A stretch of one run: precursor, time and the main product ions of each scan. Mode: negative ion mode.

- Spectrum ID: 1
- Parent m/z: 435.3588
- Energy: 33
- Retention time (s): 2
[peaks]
435.3587: 66;
417.3482: 10;
389.3531: 12;
374.8655: 4;
370.8691: 3;
353.2034: 4;
318.0401: 3;
294.9032: 3;
254.9075: 9;
203.0860: 49;
202.0788: 100;
202.0545: 3;
201.0706: 5;
146.9667: 5;
116.9834: 3;
61.9885: 8
//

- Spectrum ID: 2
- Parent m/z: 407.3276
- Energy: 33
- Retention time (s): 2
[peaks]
389.3184: 4;
361.3233: 6;
325.1842: 62;
203.0865: 42;
202.0788: 100;
201.0714: 3;
197.0269: 3;
183.0121: 14;
146.9659: 4;
73.0973: 2;
61.9885: 4
//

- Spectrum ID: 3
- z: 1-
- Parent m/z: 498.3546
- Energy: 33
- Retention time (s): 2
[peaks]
297.7885: 3;
203.0862: 53;
202.1033: 5;
202.0788: 100;
202.0574: 2;
132.8294: 3;
131.0387: 3;
82.0840: 3;
67.0103: 3;
61.9883: 79;
59.0137: 4
//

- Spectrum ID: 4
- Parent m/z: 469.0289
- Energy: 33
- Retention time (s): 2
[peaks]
387.0266: 10;
305.0229: 22;
223.0197: 7;
203.0861: 48;
202.0788: 100;
141.0170: 62;
96.9604: 4;
59.0138: 53
//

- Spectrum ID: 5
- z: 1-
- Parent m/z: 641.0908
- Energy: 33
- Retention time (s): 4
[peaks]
543.0584: 17;
203.0865: 57;
203.0503: 3;
202.1034: 3;
202.0788: 100;
173.0278: 2;
94.9975: 9;
61.9885: 6
//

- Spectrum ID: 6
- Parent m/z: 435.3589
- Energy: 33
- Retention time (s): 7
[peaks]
435.3588: 54;
417.3500: 7;
389.3527: 8;
375.8687: 3;
374.8658: 5;
353.2005: 3;
337.2373: 3;
336.9128: 3;
254.9062: 9;
203.0862: 46;
202.1033: 4;
202.0788: 100;
201.0697: 5;
146.9660: 6;
132.0874: 3;
61.9885: 7;
59.0141: 4
//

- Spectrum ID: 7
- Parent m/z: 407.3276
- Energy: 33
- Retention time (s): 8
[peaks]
407.3331: 31;
389.3187: 6;
361.3223: 4;
325.1851: 59;
258.1263: 3;
203.0864: 56;
202.0788: 100;
202.0582: 2;
201.0715: 4;
183.0126: 14;
146.9667: 4;
61.9885: 7
//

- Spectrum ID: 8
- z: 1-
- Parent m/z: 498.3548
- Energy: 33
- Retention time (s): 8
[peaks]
203.0866: 52;
202.0788: 100;
201.0699: 5;
61.9884: 69
//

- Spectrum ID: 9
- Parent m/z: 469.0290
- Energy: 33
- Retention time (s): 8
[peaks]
437.1104: 3;
387.0230: 8;
385.8221: 3;
305.0239: 15;
223.0205: 4;
203.0864: 52;
202.0788: 100;
191.0044: 2;
163.8863: 3;
141.0170: 41;
70.9733: 2;
61.9885: 5;
59.0138: 51
//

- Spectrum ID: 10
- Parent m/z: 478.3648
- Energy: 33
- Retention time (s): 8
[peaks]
203.0865: 46;
202.1033: 4;
202.0788: 100;
201.0709: 3;
146.9663: 4;
138.9464: 3;
61.9885: 8;
59.0144: 2
//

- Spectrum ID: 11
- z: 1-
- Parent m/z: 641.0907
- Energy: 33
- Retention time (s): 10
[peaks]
641.0874: 5;
549.3111: 3;
543.0551: 23;
466.5563: 3;
203.0860: 52;
202.1031: 4;
202.0788: 100;
201.0708: 4;
173.0261: 3;
94.9971: 12;
68.9956: 3;
61.9885: 3
//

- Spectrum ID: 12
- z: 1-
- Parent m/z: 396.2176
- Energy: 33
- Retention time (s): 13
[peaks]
396.2167: 100;
355.4077: 2;
311.1693: 5;
245.1546: 41;
245.1233: 2;
203.0858: 44;
202.1033: 3;
202.0788: 87;
136.9874: 2;
124.0767: 71;
61.9884: 5
//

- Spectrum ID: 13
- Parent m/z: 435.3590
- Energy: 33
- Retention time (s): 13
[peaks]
435.3604: 46;
417.3488: 6;
389.3559: 11;
374.8665: 7;
353.1992: 4;
310.0889: 3;
254.9072: 7;
222.2746: 3;
208.0763: 3;
203.0865: 45;
202.0788: 100;
146.9667: 3;
61.9884: 4;
61.8976: 3;
59.0138: 3
//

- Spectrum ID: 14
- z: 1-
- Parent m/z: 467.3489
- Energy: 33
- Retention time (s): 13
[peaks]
407.3291: 20;
330.6750: 3;
265.8377: 2;
260.1397: 3;
203.0862: 52;
202.0788: 100;
201.0707: 3;
170.9614: 2;
61.9886: 4;
59.0138: 63
//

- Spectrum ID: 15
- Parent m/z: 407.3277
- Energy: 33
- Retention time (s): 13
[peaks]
389.3188: 6;
361.3217: 7;
325.1849: 51;
203.0863: 50;
202.0788: 100;
202.0582: 3;
183.0125: 17;
108.1442: 2
//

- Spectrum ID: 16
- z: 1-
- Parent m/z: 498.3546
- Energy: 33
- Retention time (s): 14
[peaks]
315.8261: 3;
203.0863: 57;
202.1030: 5;
202.0788: 100;
201.0704: 3;
128.8656: 3;
122.0676: 3;
61.9883: 81;
59.0140: 4
//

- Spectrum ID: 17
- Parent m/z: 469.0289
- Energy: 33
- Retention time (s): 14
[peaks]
387.0266: 10;
305.0244: 22;
223.0200: 6;
203.0864: 55;
202.0788: 100;
202.0587: 2;
201.0713: 3;
141.0170: 54;
96.9606: 3;
61.9885: 6;
59.0139: 50
//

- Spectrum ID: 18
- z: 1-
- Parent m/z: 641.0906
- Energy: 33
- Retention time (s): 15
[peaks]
641.0828: 5;
543.0533: 16;
394.4612: 3;
260.9887: 3;
203.0865: 55;
202.1032: 3;
202.0788: 100;
201.0698: 4;
94.9972: 10;
61.9885: 5
//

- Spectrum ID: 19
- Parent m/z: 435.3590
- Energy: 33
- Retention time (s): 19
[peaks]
435.3603: 54;
417.3473: 7;
398.6541: 3;
389.3544: 9;
353.2044: 3;
336.9089: 5;
316.0570: 3;
294.8955: 3;
254.9068: 8;
215.8887: 3;
203.0864: 51;
202.0788: 100;
202.0540: 3;
82.9334: 2;
72.9697: 3;
61.9885: 8
//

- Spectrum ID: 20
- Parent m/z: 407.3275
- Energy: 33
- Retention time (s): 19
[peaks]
392.3454: 2;
389.3156: 7;
361.3230: 7;
325.1844: 48;
250.0384: 3;
214.1371: 2;
203.0860: 48;
202.1032: 3;
202.0788: 100;
201.0704: 5;
183.0118: 13;
68.0365: 3
//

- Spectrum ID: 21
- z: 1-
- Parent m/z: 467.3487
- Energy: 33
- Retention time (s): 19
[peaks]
407.3303: 29;
334.8954: 3;
267.7195: 3;
223.9835: 3;
203.0865: 52;
202.0788: 100;
202.0542: 5;
201.0712: 4;
106.0758: 3;
83.8828: 3;
61.9885: 6;
59.0139: 77;
51.8939: 3
//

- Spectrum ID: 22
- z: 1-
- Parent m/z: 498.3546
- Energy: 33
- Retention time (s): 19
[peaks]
359.9913: 3;
357.2156: 3;
251.2176: 3;
241.7564: 2;
203.0866: 47;
202.0788: 100;
71.0616: 3;
61.9884: 79;
59.0142: 3
//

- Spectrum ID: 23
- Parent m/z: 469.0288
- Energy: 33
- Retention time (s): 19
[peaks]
387.0262: 8;
305.0226: 23;
223.0207: 7;
203.0860: 50;
202.0788: 100;
201.0697: 4;
146.8288: 3;
141.0168: 62;
61.9885: 4;
59.0138: 55
//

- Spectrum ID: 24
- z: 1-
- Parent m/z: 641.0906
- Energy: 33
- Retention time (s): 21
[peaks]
543.0570: 28;
203.0863: 53;
202.0788: 100;
202.0557: 2;
146.9105: 3;
94.9973: 13;
61.9885: 4;
59.0142: 6
//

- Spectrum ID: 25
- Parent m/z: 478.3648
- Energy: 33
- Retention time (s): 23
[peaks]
203.0861: 46;
202.0788: 100;
201.0692: 3;
146.9660: 5;
102.9140: 3;
93.9399: 3;
61.9886: 7
//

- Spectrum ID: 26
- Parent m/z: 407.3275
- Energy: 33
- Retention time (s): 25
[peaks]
407.3332: 37;
389.3165: 5;
361.3220: 9;
325.1842: 56;
311.2732: 3;
307.1012: 2;
203.0862: 48;
202.1035: 4;
202.0788: 100;
201.0716: 4;
183.0124: 11;
146.9665: 4;
119.9255: 3;
99.0550: 3;
61.9883: 4
//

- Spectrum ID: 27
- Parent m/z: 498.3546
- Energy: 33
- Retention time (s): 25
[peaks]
203.0857: 46;
202.0788: 100;
201.0713: 5;
151.1562: 3;
61.9884: 76
//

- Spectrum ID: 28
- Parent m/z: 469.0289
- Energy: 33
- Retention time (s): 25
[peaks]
387.0263: 9;
305.0231: 15;
263.9484: 3;
223.0201: 11;
203.0862: 46;
202.0788: 100;
201.0693: 4;
141.0167: 56;
131.1720: 4;
118.9004: 3;
96.9601: 5;
61.9885: 5;
59.0138: 54
//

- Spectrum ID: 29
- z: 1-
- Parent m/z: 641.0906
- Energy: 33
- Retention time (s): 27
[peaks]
641.0907: 7;
543.0541: 25;
259.9574: 3;
203.0863: 47;
202.0788: 100;
201.0716: 4;
173.0249: 3;
118.0695: 3;
96.9927: 4;
94.9972: 14;
61.9883: 5
//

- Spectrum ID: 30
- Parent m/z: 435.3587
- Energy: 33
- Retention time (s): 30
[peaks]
435.3613: 60;
417.3471: 9;
389.3543: 13;
374.8651: 7;
353.1986: 5;
254.9073: 9;
203.0866: 49;
202.0788: 100;
146.9658: 5;
89.9517: 3;
61.9886: 8
//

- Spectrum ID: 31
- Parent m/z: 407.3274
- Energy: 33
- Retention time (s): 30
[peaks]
389.3158: 5;
361.3230: 3;
325.1848: 46;
320.3959: 3;
203.0859: 50;
202.1030: 3;
202.0788: 100;
201.0719: 4;
198.1461: 3;
183.0119: 16;
180.0616: 3;
146.9655: 3;
86.9900: 3;
61.9885: 6
//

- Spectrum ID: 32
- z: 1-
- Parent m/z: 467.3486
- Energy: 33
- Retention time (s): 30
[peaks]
407.3290: 27;
381.0809: 3;
376.1817: 3;
267.7157: 3;
203.0864: 50;
202.0788: 100;
201.0699: 4;
61.9883: 5;
59.0139: 62
//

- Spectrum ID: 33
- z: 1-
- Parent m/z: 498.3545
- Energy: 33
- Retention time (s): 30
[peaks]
276.7775: 3;
208.2570: 3;
203.0866: 48;
202.1034: 4;
202.0788: 100;
202.0542: 4;
201.0730: 3;
175.8736: 3;
162.1733: 3;
61.9883: 77
//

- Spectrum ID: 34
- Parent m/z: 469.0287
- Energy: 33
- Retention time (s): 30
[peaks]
463.8647: 3;
450.3159: 3;
387.0251: 11;
305.0227: 21;
223.0211: 8;
203.0864: 55;
202.0788: 100;
198.0676: 3;
160.8001: 3;
141.0169: 53;
61.9884: 4;
59.0139: 53
//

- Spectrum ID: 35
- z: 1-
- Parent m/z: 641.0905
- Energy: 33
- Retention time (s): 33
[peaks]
641.0903: 3;
543.0558: 23;
323.7651: 3;
203.0868: 55;
202.0788: 100;
201.0726: 4;
173.0256: 4;
94.9973: 9;
61.9884: 7;
59.0142: 3
//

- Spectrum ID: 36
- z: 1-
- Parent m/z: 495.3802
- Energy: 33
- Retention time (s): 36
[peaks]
495.3828: 3;
435.3577: 48;
261.8236: 3;
217.0023: 3;
203.0866: 47;
202.0788: 95;
146.9651: 4;
61.9884: 4;
59.0138: 100;
54.9434: 3
//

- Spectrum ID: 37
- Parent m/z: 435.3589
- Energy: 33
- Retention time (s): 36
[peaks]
435.3589: 44;
417.3466: 4;
389.3548: 10;
374.8649: 6;
353.1948: 3;
254.9064: 6;
203.0867: 47;
202.1029: 4;
202.0788: 100;
201.0704: 4;
146.9665: 4;
105.8924: 3;
61.9885: 8
//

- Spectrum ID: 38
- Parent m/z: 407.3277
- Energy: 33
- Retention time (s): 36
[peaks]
389.3185: 5;
361.3222: 4;
325.1839: 63;
306.2458: 3;
203.0864: 54;
202.0788: 100;
186.8095: 3;
183.0126: 11;
146.9660: 3;
61.9883: 6;
54.0305: 3
//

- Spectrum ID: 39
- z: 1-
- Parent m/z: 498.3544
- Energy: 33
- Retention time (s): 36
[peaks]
232.9861: 3;
203.0860: 54;
202.0788: 100;
201.0717: 4;
61.9884: 68;
59.0138: 4;
53.0405: 3
//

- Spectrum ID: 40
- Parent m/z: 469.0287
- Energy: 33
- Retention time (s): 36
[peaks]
387.0239: 8;
305.0220: 18;
223.0187: 7;
203.0867: 48;
202.0788: 100;
174.1745: 3;
141.0170: 47;
130.9455: 3;
96.9603: 6;
61.9885: 3;
59.0138: 52
//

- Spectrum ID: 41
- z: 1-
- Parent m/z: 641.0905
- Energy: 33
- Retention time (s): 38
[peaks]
641.0948: 4;
543.0577: 14;
410.2148: 2;
348.6895: 3;
203.0866: 44;
202.1033: 3;
202.0788: 100;
201.0691: 4;
175.9209: 3;
159.8761: 2;
105.0178: 3;
94.9972: 9;
68.9957: 2;
61.9884: 6
//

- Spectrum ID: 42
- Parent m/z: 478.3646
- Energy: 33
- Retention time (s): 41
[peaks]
203.0860: 50;
202.0788: 100;
201.0719: 5;
148.9716: 3;
146.9657: 5;
61.9887: 3
//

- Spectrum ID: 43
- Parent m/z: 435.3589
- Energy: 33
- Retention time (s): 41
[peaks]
435.3617: 49;
417.3497: 6;
389.3533: 8;
374.8641: 5;
254.9063: 6;
245.2961: 3;
232.2693: 3;
203.0865: 51;
202.0788: 100;
202.0539: 3;
201.0715: 5;
91.0205: 3;
73.0480: 3;
61.9884: 5;
59.0140: 4
//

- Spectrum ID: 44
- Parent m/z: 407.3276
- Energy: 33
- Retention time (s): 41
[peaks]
407.3335: 36;
389.3171: 6;
373.7947: 4;
361.3243: 7;
325.1841: 56;
203.0862: 52;
202.0788: 100;
201.0700: 3;
196.2282: 3;
183.0121: 13;
118.9593: 3;
61.9884: 5
//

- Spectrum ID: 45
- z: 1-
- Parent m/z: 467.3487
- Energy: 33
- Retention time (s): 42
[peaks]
407.3297: 25;
373.2893: 3;
222.9949: 3;
203.0866: 53;
202.0788: 100;
185.9520: 3;
91.9406: 3;
61.9887: 8;
59.0139: 61
//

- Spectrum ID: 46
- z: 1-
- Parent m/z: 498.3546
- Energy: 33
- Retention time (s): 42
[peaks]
327.1570: 2;
203.0864: 48;
202.0788: 100;
202.0545: 6;
173.8092: 3;
61.9884: 66
//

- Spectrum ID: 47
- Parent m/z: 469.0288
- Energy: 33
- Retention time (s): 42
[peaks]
387.0258: 6;
386.9658: 3;
305.0233: 19;
223.0207: 7;
203.0864: 50;
202.0788: 100;
202.0539: 4;
201.0698: 4;
141.0170: 49;
61.9886: 3;
59.0138: 49
//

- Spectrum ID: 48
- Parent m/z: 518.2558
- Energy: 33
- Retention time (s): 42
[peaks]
332.0433: 3;
328.8755: 2;
320.0170: 2;
203.0865: 42;
202.1031: 3;
202.0788: 100;
201.0703: 4;
179.0237: 15;
146.9657: 3;
128.1059: 3;
66.9722: 2;
66.9678: 3;
61.9884: 7
//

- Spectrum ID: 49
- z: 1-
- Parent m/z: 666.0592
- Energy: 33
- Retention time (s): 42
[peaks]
666.0589: 15;
607.5429: 3;
203.0863: 58;
202.0788: 100;
201.0720: 6;
175.2114: 3;
159.1049: 3;
61.9885: 7;
59.0138: 4
//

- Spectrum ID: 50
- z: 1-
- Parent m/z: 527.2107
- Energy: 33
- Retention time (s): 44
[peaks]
527.2101: 100;
471.1447: 3;
447.2555: 10;
432.2309: 13;
390.1817: 3;
351.0898: 7;
350.0828: 3;
271.1346: 15;
270.1248: 5;
269.1184: 25;
256.1106: 6;
227.0717: 4;
215.0714: 3;
214.0634: 3;
203.0866: 38;
202.0788: 74;
201.0714: 2;
163.1125: 3;
79.9576: 8;
61.9883: 4;
59.0138: 2
//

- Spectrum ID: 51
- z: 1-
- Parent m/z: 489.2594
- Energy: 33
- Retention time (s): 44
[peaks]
489.2599: 100;
473.2314: 1;
407.1854: 1;
325.1846: 3;
283.1105: 9;
267.1150: 3;
262.1134: 1;
210.8941: 1;
205.1597: 28;
203.0864: 19;
202.1031: 1;
202.0788: 37;
202.0542: 1;
201.0694: 1;
196.2438: 1;
189.1288: 1;
78.9411: 1;
61.9885: 2
//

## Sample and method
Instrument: Thermo Orbitrap Exploris 120
Study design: Tests whether loss of TIGAR in intestinal epithelium changes glycolysis and pentose phosphate pathway metabolites in mouse colon. Colon tissue from floxed control and epithelium-specific TIGAR knockout mice was compared with and without DSS-induced colitis, 3 mice per group.
Run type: pooled QC
Sample: material: Colon; chromatography: HILIC; ACQUITY UPLC BEH Amide (150 x 2.1 mm, 1.7 μm)
Project: The colon tissues from TIGARf/f mice,DSS-induced TIGARf/f mice,TIGARf/fVil1-Cre mice and DSS-induced TIGARf/fVil1-Cre mice
Accession: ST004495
